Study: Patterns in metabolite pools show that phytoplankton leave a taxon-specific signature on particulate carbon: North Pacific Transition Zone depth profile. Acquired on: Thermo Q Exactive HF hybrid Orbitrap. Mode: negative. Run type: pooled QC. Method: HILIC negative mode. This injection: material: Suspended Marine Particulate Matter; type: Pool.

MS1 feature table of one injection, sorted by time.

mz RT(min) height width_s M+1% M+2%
98.024 0.09 4.6e5 7 - -
72.008 0.09 4.4e5 11 - -
122.035 0.09 2.8e5 4 - -
96.008 0.09 2.5e5 29 - -
100.003 0.09 2.3e5 5 - -
115.003 0.09 2.1e5 14 - -
160.896 0.09 1.3e5 5 - -
144.991 0.09 1.1e5 3 - -
73.016 0.11 4.3e5 5 - -
162.893 0.13 2.1e5 8 - -
129.018 0.13 1.4e5 10 - -
328.017 0.14 4.9e5 4 - -
123.055 0.14 3.3e5 8 - -
145.051 0.14 2.4e5 5 - -
114.019 0.14 1.9e5 24 - -
112.998 0.16 4.8e5 5 - -
227.588 0.16 2.7e5 12 - -
117.018 0.17 4.7e5 16 - -
61.005 0.17 2.3e5 8 - -
132.867 0.17 1.1e5 30 - -
194.906 0.19 2.2e5 23 - -
214.080 0.19 1.2e5 10 - -
61.027 0.21 3.4e5 9 - -
61.036 0.22 3.4e5 56 - -
158.008 0.22 1.9e5 27 - -
60.957 0.24 3.3e5 18 - -
60.974 0.24 1.5e5 11 - -
227.581 0.25 2.5e5 14 - -
135.944 0.27 4.8e5 58 - -
311.170 0.27 1.3e5 15 - -
61.018 0.32 4.8e5 24 - -
110.035 0.32 1.1e5 14 - -
154.087 0.35 1.7e5 37 - -
171.066 0.36 1.3e5 4 - -
61.027 0.38 3.4e5 21 - -
167.053 0.38 1.4e5 18 - -
336.328 0.38 1.2e5 25 - -
117.091 0.38 9.3e4 6 - -
156.066 0.38 9.1e4 4 - -
60.948 0.39 3.9e5 38 - -
